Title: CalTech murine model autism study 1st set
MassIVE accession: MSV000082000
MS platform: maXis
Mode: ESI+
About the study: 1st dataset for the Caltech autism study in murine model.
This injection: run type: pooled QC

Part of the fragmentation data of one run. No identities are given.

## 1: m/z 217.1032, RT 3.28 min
M/Z	217.1057	192.9765	160.0048	116.9926	155.9860	175.0519	117.9856	127.0377	133.9252	174.9597	175.9514	84.9561	125.9788	191.9671	111.9840	139.9987	149.0101	177.0297
Abundance	999	165	109	106	106	103	84	81	72	72	72	68	68	68	65	62	56	56

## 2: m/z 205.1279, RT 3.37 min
M/Z	205.1288	178.1242	196.0414	163.1152	103.0219	121.0316	203.0444	194.0308	138.0545	116.9800	181.9948	84.9596	162.9977	195.0292	163.0151	176.0183	169.0764	161.0956
Abundance	999	163	157	139	102	92	89	80	74	71	71	68	68	68	65	65	62	55

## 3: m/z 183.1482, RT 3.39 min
M/Z	183.1458	156.1373	159.9666	141.9571	177.9768	136.1159	97.9701	137.9711	165.0514	170.9850	123.0794	158.9684	90.9465	179.9788	131.9702	134.9884
Abundance	999	861	416	349	105	97	91	73	67	62	59	59	53	53	44	35

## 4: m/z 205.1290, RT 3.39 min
M/Z	205.1283	178.1230	163.1132	161.9533	181.9882	162.9917	121.9619	157.0023	176.9741	183.0198	187.1057	169.0495
Abundance	999	188	115	93	87	76	73	62	59	59	48	31

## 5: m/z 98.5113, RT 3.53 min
M/Z	87.0036	96.0077	86.9894	97.0094
Abundance	999	722	518	373

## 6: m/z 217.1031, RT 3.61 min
M/Z	217.1015	207.7820	155.9705	151.9334	116.9832	204.8086	98.9738	168.9790	199.0991	189.0052	173.9793	203.0688	176.0265	126.0536	199.0197	129.9922	195.0163	193.0360
Abundance	999	123	118	102	90	85	83	83	83	80	78	76	71	59	59	57	57	54

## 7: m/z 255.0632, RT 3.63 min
M/Z	255.0644	137.0228	233.0741	173.9817	222.9195	158.0137	167.1111	189.0541	198.0687	232.9928	199.0782	214.0309	123.0435	155.9749	209.9776	214.9885	116.9831
Abundance	999	182	107	104	101	98	92	92	89	89	83	83	81	81	63	63	57

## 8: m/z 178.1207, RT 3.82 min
M/Z	178.1224	119.0486	134.9985	160.0494	106.0636	86.9543	153.0063	176.0316	155.9710	116.9727
Abundance	999	328	118	100	85	79	73	70	64	52

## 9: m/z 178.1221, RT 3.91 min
M/Z	178.1241	148.0533	137.0031	120.9492	113.9559	171.9897	135.9535
Abundance	999	75	72	63	57	54	48

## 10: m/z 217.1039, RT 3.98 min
M/Z	217.1059	104.9693	173.9863	160.0427	194.9399	150.9668	184.9502	97.9865	134.8836	149.0055	176.0199	175.9662	141.0972
Abundance	999	130	115	102	99	84	81	74	68	68	68	65	47

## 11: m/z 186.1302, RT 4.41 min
M/Z	163.1126	186.1306	145.1047	116.9865	121.0297	127.0908	164.1105	181.1204	181.0011	182.1245	126.0459	163.0085	123.1113	98.9759	157.9915	144.0208	167.1435	158.0132
Abundance	999	727	288	154	154	138	131	106	99	96	90	90	77	74	70	67	64	51

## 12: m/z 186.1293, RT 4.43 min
M/Z	163.1156	186.1290	181.1262	162.0049	145.1023	161.0733	171.0806	164.0283	172.7960	118.9630	107.0551	145.0032	163.0166	105.0368	180.9491	182.1225	140.0002	164.1145
Abundance	999	903	517	261	235	187	156	152	152	143	139	126	122	109	91	82	78	78

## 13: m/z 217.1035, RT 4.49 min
M/Z	217.1042	173.9819	193.0048	150.9706	186.0333	206.0662	95.0848	176.9746	113.9630	192.9763	195.0024	204.1206	174.9754	158.0103	211.8605
Abundance	999	119	85	70	64	64	62	57	55	53	53	51	43	30	30

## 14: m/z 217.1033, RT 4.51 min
M/Z	217.1024	192.9734	171.0405	189.1163	175.9573	194.0260	140.0031	174.9782	173.9831	133.9268	158.0176
Abundance	999	124	85	85	69	69	63	55	50	41	36

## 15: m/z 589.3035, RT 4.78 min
M/Z	589.3073	464.2119	465.2210	466.2334	466.2145	346.1873	467.2360	406.2088	299.1409	333.1799	349.2073	211.0417	312.2072	348.2097	217.7619	300.1317	159.0924	355.2656
Abundance	999	571	467	413	392	309	295	244	208	190	172	158	140	137	129	129	122	122

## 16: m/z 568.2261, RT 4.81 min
M/Z	545.2077	411.2184	527.1962	447.2369	393.2040	528.2052	412.2272	546.2058	509.1910	465.2498	529.1980	373.2787	547.2226	510.2008	356.2658	429.2224	491.1809	394.2062
Abundance	999	558	519	445	290	237	230	222	170	151	151	104	91	84	82	77	70	68

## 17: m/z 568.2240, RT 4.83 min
M/Z	545.2092	527.1965	411.2214	429.2305	465.2502	447.2480	393.2099	412.2254	487.3036	491.1781	394.2200	427.2244	221.0225	509.1870	178.9856	209.0561	329.1415	373.1794
Abundance	999	559	413	401	285	249	216	216	155	149	112	109	103	97	94	94	94	94

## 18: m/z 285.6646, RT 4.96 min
M/Z	224.1261	215.1198	233.1337	260.1459	251.1383	206.1145	263.1494	133.0997	242.1366	272.1569	190.0890	187.1068	199.1445	203.1001	152.0592	271.1142	196.0989	251.8804
Abundance	999	625	523	362	332	236	224	209	206	197	185	182	165	159	153	129	126	117

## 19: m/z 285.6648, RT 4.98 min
M/Z	233.1305	242.1353	260.1442	224.1245	215.1201	272.1517	251.1410	283.1615	200.1164	274.1552	206.1116	271.1205	175.0198	243.1367	221.0475	273.0674	222.9735	150.0619
Abundance	999	883	772	759	731	574	549	351	305	227	223	215	210	206	202	198	165	157

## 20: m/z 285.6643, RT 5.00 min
M/Z	224.1237	242.1382	206.1152	215.1205	260.1384	283.1568	251.1447	233.1249	197.1100	263.1573	262.8606	274.1599	152.0857	236.1452	284.1629	231.0066	131.0853	209.1223
Abundance	999	416	328	285	272	259	236	216	187	151	118	115	111	108	102	98	92	88

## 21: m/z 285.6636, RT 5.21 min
M/Z	224.1226	272.1578	263.1502	233.1302	215.1187	260.1467	254.1373	151.1882	257.2444	214.1181	242.1427	251.1486	265.1487	205.0868	142.0765	169.0988	194.0589	179.0923
Abundance	999	759	623	397	265	223	196	171	162	147	138	138	132	129	120	114	114	108

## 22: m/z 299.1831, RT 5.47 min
M/Z	299.1803	277.0199	239.1804	257.2513	229.1184	239.1477	254.9351	80.9416	265.1714	283.1908	283.1215	245.8637
Abundance	999	141	93	87	78	75	69	66	60	57	51	39

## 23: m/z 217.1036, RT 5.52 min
M/Z	217.1035	173.9825	192.9712	139.9920	152.9713	106.0549	116.9955	121.9918	145.0979	194.9783	194.9949	193.0030	174.0074	181.1178	183.0969	199.0345	92.8985	119.0857
Abundance	999	107	105	67	67	64	60	57	55	55	55	48	45	45	45	45	43	43

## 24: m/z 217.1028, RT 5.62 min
M/Z	217.1051	173.9856	172.0957	158.1501	158.0054	155.9648	159.0123	192.9620	169.9520	133.9244
Abundance	999	124	113	105	89	82	74	70	66	54

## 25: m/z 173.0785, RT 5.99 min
M/Z	173.0769	127.9752	87.0423	150.0090	169.0000	132.0000	127.0759	131.9279	149.9383
Abundance	999	106	102	87	87	80	77	69	69

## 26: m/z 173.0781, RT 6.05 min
M/Z	173.0769	149.9416	150.0122	133.9281	112.1117	132.0287	127.1086	130.0940
Abundance	999	224	216	135	112	108	89	81

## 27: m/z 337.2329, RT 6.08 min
M/Z	337.2369	250.9004	152.0394	201.0758	130.8865	219.0512	175.1419	193.1398	143.0846	330.6646	145.0154	295.1925	276.9257	262.9752
Abundance	999	220	189	172	141	119	106	97	92	92	88	79	70	57

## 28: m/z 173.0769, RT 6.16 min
M/Z	173.0761	154.9660	133.9340	131.9281	150.9694	130.0959	169.9385	125.9647	154.9932	150.0087	164.0211	155.9680
Abundance	999	191	186	166	141	115	110	105	80	75	75	55

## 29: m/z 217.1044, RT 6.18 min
M/Z	217.1035	150.9647	150.0303	175.0376	80.9447	210.9833	147.9711	192.9604	194.0328
Abundance	999	185	82	70	67	57	46	44	44

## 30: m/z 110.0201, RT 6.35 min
M/Z	96.0071	99.0144	87.0060	94.9636	86.9430	86.0067	95.0887
Abundance	999	362	293	241	207	172	138

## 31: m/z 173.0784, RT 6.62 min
M/Z	173.0760	131.9260	150.0120	149.9392	134.9447	155.9753	132.0001	127.0712	149.9075
Abundance	999	234	196	163	146	146	105	79	75

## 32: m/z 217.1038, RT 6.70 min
M/Z	217.1049	207.1197	169.9271	170.0823	175.1172	146.1051	102.0539	180.9916	191.9791	192.9956	170.0034
Abundance	999	132	129	107	97	79	75	72	68	68	39

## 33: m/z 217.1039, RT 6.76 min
M/Z	217.1048	205.0265	98.0992	158.9234	120.0431	129.0976	159.9646	199.1651	213.0593	170.9837
Abundance	999	171	125	121	109	100	96	92	84	50

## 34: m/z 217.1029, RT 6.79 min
M/Z	217.1063	176.0243	151.9746	116.9881	126.0422	153.9400	86.0969	207.0417	140.0727	156.9786	194.0004	173.9870	199.1696
Abundance	999	129	103	98	93	77	62	59	54	54	49	44	44

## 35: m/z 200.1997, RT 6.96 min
M/Z	200.1998	177.9610	143.0857	175.9838	125.0963	141.0142	174.9725	159.9476	154.9965	176.0255	132.9631
Abundance	999	121	106	100	86	83	83	80	65	53	41

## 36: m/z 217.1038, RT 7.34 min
M/Z	217.1035	187.0375	116.9943	205.1233	133.9679	192.9777	199.0603	137.0940	175.9431	133.9295	174.9593	129.0983
Abundance	999	114	95	92	85	79	79	76	76	60	57	54

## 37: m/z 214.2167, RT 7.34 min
M/Z	214.2151	172.9724	200.1002	133.0826	122.0832	189.9785	148.9515	191.9668	80.9463	187.9992
Abundance	999	130	103	89	69	69	61	58	55	39

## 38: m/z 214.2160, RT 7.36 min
M/Z	214.2151	149.9374	131.9258	190.9672	132.9569	145.0430	191.9947	189.9665
Abundance	999	176	112	100	92	92	80	68

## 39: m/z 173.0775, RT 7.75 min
M/Z	173.0769	149.9366	131.9307	130.9307	131.9714	84.9566	153.9563	150.9662	136.9285	151.9400	167.9347
Abundance	999	196	166	141	132	124	111	107	102	85	73

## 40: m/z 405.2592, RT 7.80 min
M/Z	405.2559	403.2874	402.6810	234.1233	287.8144	403.1434	109.0986	242.2031	403.2209	235.1277	335.9151	368.9707	307.1634	390.3232	403.2588	209.1129	347.1817	201.0099
Abundance	999	166	158	126	117	117	108	108	95	90	90	90	77	77	67	63	63	59

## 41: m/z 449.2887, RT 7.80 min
M/Z	449.2834	257.1070	436.8890	447.3040	355.1878	386.7325	171.0658	133.9676	316.9117	156.0762	240.1366	311.0974	335.0223	268.8511	257.9811	254.8996	350.7578	385.0825
Abundance	999	87	82	82	79	73	71	68	68	63	63	63	57	54	52	49	49	46

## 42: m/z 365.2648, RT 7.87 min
M/Z	365.2615	346.8126	104.9978	363.2434	329.2961	330.7574	194.1329	201.0292	334.8922	340.0639	152.9999	305.1351	218.9287	363.2035
Abundance	999	98	94	94	90	90	87	83	83	76	72	62	47	40

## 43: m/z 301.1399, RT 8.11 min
M/Z	294.9870	235.9386	299.1559	205.0089	299.2777	240.8365	294.9600	266.8188	202.8404	189.1590	279.0506
Abundance	999	920	762	631	604	552	552	500	473	447	289

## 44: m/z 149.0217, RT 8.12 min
M/Z	149.0213	130.0903	80.9461	121.0255	131.9509	131.9319
Abundance	999	139	112	95	91	47

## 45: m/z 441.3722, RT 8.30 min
M/Z	441.3752	219.1788	81.0684	229.2050	439.3386	224.9941	258.2487	221.1904	423.3784	424.1116	434.7995	310.9367	165.1637	406.3659	147.1148	189.1633	128.0714	187.1429
Abundance	999	272	195	180	158	151	140	129	129	125	125	118	114	114	110	110	107	107

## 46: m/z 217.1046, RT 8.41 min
M/Z	217.1049	196.1078	149.0169	98.9679	95.0804	135.1146	151.9320	134.9913	121.1023	130.9973	169.9476	192.9550	79.0533	133.9245	142.9524	167.0188
Abundance	999	233	111	108	94	85	80	65	63	51	51	51	48	46	46	37

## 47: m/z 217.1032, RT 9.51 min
M/Z	217.1058	135.9229	174.9506	175.9632	153.9319	192.9708	191.9197	193.9892	195.1982	211.9703	158.1489
Abundance	999	184	99	95	88	77	73	70	62	51	48

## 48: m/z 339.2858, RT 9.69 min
M/Z	339.2863	230.1206	174.9569	226.0338	91.0531	276.1892	337.2531	107.0800	111.0804	337.1099	277.2151	300.8888	178.1347	181.0053	277.8641	297.9970	96.8790	335.8819
Abundance	999	154	101	101	97	97	89	85	85	85	77	77	73	73	73	73	65	65

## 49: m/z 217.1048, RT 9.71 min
M/Z	217.1016	207.1330	152.1467	122.1077	151.9551	175.0360	128.1055	154.1125	167.0237	121.9644	177.1625
Abundance	999	165	161	152	122	117	104	91	82	74	52

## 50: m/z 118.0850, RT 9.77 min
M/Z	118.0858	112.9538	76.9324
Abundance	999	99	77

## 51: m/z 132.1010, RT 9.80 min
M/Z	132.1030	86.0964	111.0209	111.1372	113.9637
Abundance	999	529	293	94	46

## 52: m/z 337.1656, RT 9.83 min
M/Z	337.1630	189.0040	185.0092	198.9989	159.0075	130.9957	153.9939	157.0140	335.1541	319.2620	199.0202	95.0835	166.9996	209.0383	241.0471	169.0165	235.2388	237.0337
Abundance	999	328	246	212	186	183	164	157	142	134	127	119	119	119	116	112	112	108

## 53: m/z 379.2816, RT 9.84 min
M/Z	379.2787	377.1792	337.1968	319.1945	339.1602	258.8229	307.1009	338.1579	313.7775	336.9410	337.1610	355.2187	95.9552	205.0451	225.0386	241.0499	377.3020	303.7977
Abundance	999	162	106	94	89	83	83	83	73	66	66	61	58	58	58	56	53	51

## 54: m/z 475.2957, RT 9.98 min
M/Z	475.3012	363.1678	419.2336	251.0411	307.1048	420.2403	472.3382	419.1907	364.1676	194.9972	473.2857	115.0752	119.0876	421.2501	332.9849	196.9088	279.2292	473.4096
Abundance	999	972	703	591	408	282	242	179	148	139	139	125	116	107	103	99	99	90

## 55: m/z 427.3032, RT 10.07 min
M/Z	425.2836	425.3500	425.3736	399.9007	299.2028	257.1966	83.0830	109.1041	172.9490	199.0017	205.1869	303.2710	97.1003	184.8844	205.1138	100.1186	425.1445	294.2133
Abundance	999	374	365	313	287	252	243	243	243	235	226	226	217	208	208	200	200	182

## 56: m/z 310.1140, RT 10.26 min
M/Z	270.2789	271.2850	292.0996	121.0278	221.1126	166.0463	174.1300	228.8904	288.2877	268.3068	218.8643	141.1604	197.0403	203.8792	288.8616	275.0958	123.0438	154.8831
Abundance	999	253	227	80	67	59	55	55	51	49	47	45	45	45	45	43	39	39

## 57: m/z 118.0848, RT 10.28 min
M/Z	118.0848	94.0144	104.9394
Abundance	999	138	61

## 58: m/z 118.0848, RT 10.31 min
M/Z	118.0836	95.9505	76.9328
Abundance	999	52	47

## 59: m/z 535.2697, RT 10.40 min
M/Z	535.2716	449.2357	434.2433	447.2218	391.1931	508.2378	508.2723	422.2331	407.2126	437.2695	420.2013	405.2076	419.2128	434.2067	447.2547	436.2584	448.2157	506.2123
Abundance	999	76	73	58	55	50	50	48	45	45	44	43	40	38	38	38	37	37

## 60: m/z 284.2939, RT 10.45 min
M/Z	284.2974	242.2863	279.9039	135.1198	251.9163	247.2350	123.1166	209.1795	210.8828	112.1155	227.9487	148.9768	241.8879	233.8975	99.1147	101.0599	185.1850	233.8847
Abundance	999	173	151	130	130	117	108	108	104	99	99	91	78	74	69	65	65	52

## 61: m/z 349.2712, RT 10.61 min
M/Z	349.2741	217.2523	316.9402	346.2661	181.0808	343.8058	277.1019	162.9039	263.0334	289.9269	179.1448	190.8528	239.0735	99.0402	344.9106	304.8825	347.1689
Abundance	999	62	53	53	50	39	36	31	31	31	30	30	28	26	25	22	22

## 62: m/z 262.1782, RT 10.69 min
M/Z	229.0777	239.8996	192.1096	127.0733	223.8957	226.1276
Abundance	999	870	838	806	741	709

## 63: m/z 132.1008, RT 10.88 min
M/Z	86.0948	132.1008	111.0199	120.0219	88.0068	112.0149
Abundance	999	875	112	78	65	34

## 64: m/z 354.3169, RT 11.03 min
M/Z	331.3028	354.3172	313.2932	349.3143	75.0268	307.2594	308.1161	314.3029	185.0540	291.9224	121.1029	132.1113	143.9768	101.0700	97.1021	127.1460	192.9008	351.8419
Abundance	999	757	292	204	157	126	113	113	94	94	88	82	82	79	75	75	75	75

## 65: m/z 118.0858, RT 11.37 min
M/Z	118.0863	104.9389
Abundance	999	55

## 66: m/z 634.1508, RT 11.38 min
M/Z	634.1522	373.1020	225.0423	357.0656	374.1066	359.0701	358.0699	356.0674	372.0968	227.0420	224.0668	447.1156	301.0615	226.0464	303.0629	287.0087	268.9975	631.3554
Abundance	999	420	286	244	209	171	167	155	142	136	132	130	125	100	92	90	88	75

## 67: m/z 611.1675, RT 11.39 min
M/Z	371.1005	223.0616	355.0700	285.0102	609.3392	225.0414	359.0157	299.0598	609.4091	357.0760	356.0727	445.1188	446.1183	372.0963	373.0871	224.0526	266.9961	429.0863
Abundance	999	940	662	547	488	337	287	275	234	195	177	168	168	163	154	151	151	151

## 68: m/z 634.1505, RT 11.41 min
M/Z	634.1552	373.0926	631.3922	357.0649	348.2571	372.1032	355.0759	301.0710	373.1162	369.1691	189.0225	363.0353	225.0603	267.0294	288.0093	268.9994	374.0766	222.9890
Abundance	999	308	207	196	190	186	176	156	156	139	135	129	122	122	122	118	112	108

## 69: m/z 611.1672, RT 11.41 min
M/Z	371.1010	609.3372	285.0099	355.0702	299.0566	225.0449	223.0611	203.1395	608.4731	290.1340	193.9690	445.1237	609.4656	173.0801	227.2041	186.0877	353.0550	305.1293
Abundance	999	963	589	437	379	352	334	281	232	196	183	165	165	161	156	147	147	143

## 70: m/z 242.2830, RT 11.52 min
M/Z	242.2799	112.0483	226.9384
Abundance	999	72	63

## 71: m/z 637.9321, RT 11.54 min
M/Z	87.0432	637.9249	603.4762	184.8892	545.3638	203.1249	312.1645	421.1505	88.0572	256.1842	347.1821	224.9450	198.9890	261.1908	635.1698	136.0849	343.0710	475.2933
Abundance	999	522	223	210	205	196	174	165	156	143	138	129	116	116	112	107	107	107

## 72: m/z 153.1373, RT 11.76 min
M/Z	153.1364	142.9645	133.9253
Abundance	999	70	52

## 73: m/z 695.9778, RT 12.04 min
M/Z	695.9692	87.0454	694.0002	282.2785	184.0697	258.1645	693.4758	693.5269	439.3067	675.4531	175.1356	195.1551	233.1703	256.1847	315.2182	264.1681	601.4902	104.1059
Abundance	999	699	397	189	180	165	165	159	153	144	131	131	125	116	113	110	110	104

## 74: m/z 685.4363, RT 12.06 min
M/Z	685.4371	87.0439	440.2055	665.4579	683.7030	229.1427	496.2615	195.1456	203.1315	233.1731	117.0892	316.7116	262.1707	552.3184	388.2495	661.4525	301.2044	354.3086
Abundance	999	106	30	29	25	24	24	22	20	20	17	16	16	15	14	14	13	13
